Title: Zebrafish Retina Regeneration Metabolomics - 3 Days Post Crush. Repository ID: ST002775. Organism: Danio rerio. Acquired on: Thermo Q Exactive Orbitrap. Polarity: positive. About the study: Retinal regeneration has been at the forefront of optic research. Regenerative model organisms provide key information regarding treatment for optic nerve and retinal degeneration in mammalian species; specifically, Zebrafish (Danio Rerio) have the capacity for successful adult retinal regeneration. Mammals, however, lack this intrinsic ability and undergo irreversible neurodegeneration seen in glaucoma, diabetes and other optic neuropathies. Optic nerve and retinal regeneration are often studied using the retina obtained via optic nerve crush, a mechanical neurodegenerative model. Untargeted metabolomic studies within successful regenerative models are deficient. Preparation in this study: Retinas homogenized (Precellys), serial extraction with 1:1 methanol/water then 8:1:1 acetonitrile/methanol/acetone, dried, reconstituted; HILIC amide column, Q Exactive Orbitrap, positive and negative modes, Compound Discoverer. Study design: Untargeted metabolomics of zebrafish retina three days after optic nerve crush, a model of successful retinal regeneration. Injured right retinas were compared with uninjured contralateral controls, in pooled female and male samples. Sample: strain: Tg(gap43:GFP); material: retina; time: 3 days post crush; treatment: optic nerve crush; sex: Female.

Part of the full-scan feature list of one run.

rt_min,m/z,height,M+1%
7.06,216.080,3.2e5,-
7.06,242.105,2.4e5,-
7.06,440.177,2.4e5,-
7.08,169.097,1.5e6,-
7.08,305.228,3.8e5,-
7.09,218.113,1.5e6,11
7.09,389.177,3.8e5,-
7.09,228.170,2.5e5,-
7.09,365.218,1.8e5,-
7.09,229.079,1.6e5,-
7.11,207.097,1.6e6,8
7.11,261.144,3.7e5,-
7.11,656.138,2.2e5,-
7.11,678.120,1.6e5,-
7.11,189.087,1.5e5,-
7.11,275.135,1.4e5,-
7.13,270.100,2.1e6,10
7.13,288.065,6.9e5,10
7.13,338.182,5.5e5,-
7.13,696.117,2.1e5,-
7.13,160.060,1.7e5,-
7.13,325.106,1.7e5,-
7.13,292.082,1.6e5,-
7.15,137.046,2.9e6,5
7.15,371.036,1.9e6,11
7.15,265.085,1.9e6,11
7.15,205.082,6.0e5,-
7.15,697.101,3.8e5,20
7.15,204.098,3.6e5,-
7.15,719.083,2.9e5,-
7.15,287.067,1.5e5,-
7.15,565.032,1.5e5,-
7.15,227.064,1.5e5,-
7.16,247.129,9.3e5,10
7.16,231.097,6.1e5,-
7.16,270.108,5.3e5,13
7.16,568.184,3.9e5,-
7.16,490.995,2.8e5,-
7.16,393.018,2.3e5,-
7.18,163.071,5.8e5,-
7.18,238.038,2.7e5,-
7.18,134.027,2.3e5,-
7.18,266.123,1.6e5,-
7.20,164.092,1.2e6,-
7.20,229.118,7.9e5,11
7.20,255.064,7.8e5,-
7.20,277.046,2.3e5,-
7.20,170.100,1.4e5,-
7.20,256.090,1.4e5,-
7.22,147.022,3.0e5,-
7.22,306.159,2.0e5,-
7.22,320.698,1.8e5,-
7.22,226.084,1.6e5,-
7.23,276.119,2.4e6,11
7.23,344.058,6.5e5,13
7.23,347.145,4.9e5,-
7.23,441.155,3.1e5,-
7.23,252.144,2.7e5,-
7.23,283.140,2.4e5,-
7.23,274.089,1.8e5,-
7.23,316.176,1.5e5,-
7.25,277.103,1.6e6,-
7.25,290.080,1.0e6,9
7.25,259.092,7.7e5,-
7.25,361.171,4.8e5,-
7.25,164.930,2.5e5,-
7.25,257.113,2.1e5,-
7.25,332.095,2.0e5,-
7.25,143.959,1.5e5,-
7.25,106.050,1.5e5,-
7.25,129.052,1.4e5,-
7.27,142.948,1.2e6,-
7.27,235.092,7.2e5,-
7.27,253.008,5.4e5,-
7.27,187.071,4.5e5,-
7.27,252.108,4.3e5,-
7.27,262.907,3.9e5,-
7.27,251.124,3.6e5,-
7.27,274.990,2.6e5,-
7.29,104.107,3.0e6,-
7.29,144.982,6.8e5,-
7.29,191.066,2.8e5,-
7.29,184.985,1.8e5,-
7.30,259.107,2.2e6,-
7.30,336.087,6.0e5,-
7.30,288.289,2.7e5,-
7.30,606.157,1.6e5,-
7.32,125.000,2.7e6,-
7.32,98.984,1.0e6,-
7.32,537.194,9.1e5,-
7.32,400.050,7.5e5,-
7.32,86.097,7.3e5,-
7.32,71.073,6.4e5,-
7.32,296.065,5.3e5,-
7.32,628.138,2.1e5,-
7.34,243.026,2.6e6,-
7.34,265.008,5.8e5,-
7.34,241.048,2.1e5,-
7.36,258.115,3.0e6,-
7.36,258.066,5.1e5,-
7.36,218.186,1.6e5,-
7.37,71.073,1.4e5,-
7.39,183.124,1.8e6,8
7.39,255.175,1.3e6,-
7.39,248.113,1.3e6,8
7.39,505.176,8.9e5,19
7.39,275.135,8.6e5,-
7.39,329.057,7.5e5,12
7.39,130.159,4.7e5,-
7.39,270.110,2.1e5,-
7.39,343.123,2.0e5,-
7.39,411.144,1.4e5,-
7.41,193.082,3.2e6,8
7.41,262.103,8.1e5,-
7.41,263.087,6.0e5,-
7.41,697.250,4.9e5,25
7.41,221.077,4.4e5,-
7.41,603.152,4.2e5,20
7.41,245.077,3.7e5,-
7.41,175.071,2.6e5,-
7.41,166.097,1.6e5,-
7.43,234.108,1.5e6,10
7.43,277.103,6.2e5,-
7.43,212.103,5.0e5,-
7.43,647.116,2.6e5,-
7.43,398.129,2.4e5,-
7.43,106.087,2.0e5,-
7.43,133.080,1.5e5,-
7.44,235.092,7.4e5,-
7.44,217.082,7.2e5,-
7.44,252.108,4.7e5,-
7.44,263.135,2.7e5,-
7.46,276.119,3.4e6,12
7.46,304.150,2.6e6,13
7.46,550.234,2.0e6,24
7.46,202.064,1.8e6,-
7.46,249.108,1.6e6,12
7.46,198.124,6.5e5,-
7.46,246.181,5.7e5,-
7.46,255.145,5.2e5,-
7.46,243.091,5.1e5,-
7.46,259.086,4.7e5,-
7.46,652.229,4.4e5,28
7.46,303.118,4.0e5,-
7.46,84.045,3.9e5,-
7.46,120.066,3.6e5,-
7.46,102.055,3.5e5,-
7.46,204.087,3.4e5,-
7.46,205.071,2.7e5,-
7.46,284.053,2.5e5,-
7.46,136.062,2.2e5,-
7.46,290.134,2.2e5,-
7.46,261.037,2.1e5,-
7.46,204.147,1.5e5,-
7.48,487.165,2.4e6,20
7.48,308.091,2.3e6,11
7.48,109.029,1.9e6,8
7.48,274.187,1.6e6,13
7.48,163.060,1.3e6,-
7.48,274.092,8.9e5,13
7.48,292.102,8.4e5,12
7.48,342.139,5.4e5,-
7.48,176.103,4.6e5,-
7.48,168.065,3.5e5,-
7.48,289.091,3.4e5,-
7.48,543.132,3.4e5,-
7.48,190.082,2.8e5,-
7.48,99.044,2.7e5,-
7.48,393.679,2.6e5,-
7.48,69.034,2.5e5,-
7.48,81.034,2.5e5,-
7.48,504.192,2.4e5,-
7.48,206.048,2.3e5,-
7.48,134.081,2.3e5,-
7.48,509.147,2.1e5,-
7.48,162.076,2.1e5,-
7.48,173.056,1.9e5,-
7.48,133.061,1.8e5,-
7.48,207.097,1.6e5,-
7.48,343.161,1.6e5,-
7.48,271.081,1.4e5,-
7.50,406.145,1.2e6,18
7.50,113.000,7.4e5,-
7.50,638.213,5.0e5,26
7.50,259.129,4.5e5,-
7.50,529.163,4.1e5,15
7.50,274.212,3.2e5,-
7.50,248.087,2.7e5,-
7.50,282.118,2.0e5,-
7.51,310.113,1.9e6,12
7.51,205.082,1.8e6,7
7.51,188.176,1.2e6,9
7.51,261.119,1.0e6,11
7.51,320.110,9.3e5,-
7.51,297.034,5.9e5,-
7.51,868.233,4.9e5,-
7.51,408.090,2.8e5,-
7.51,890.215,2.3e5,-
7.53,322.076,2.0e6,-
7.53,159.149,1.6e6,8
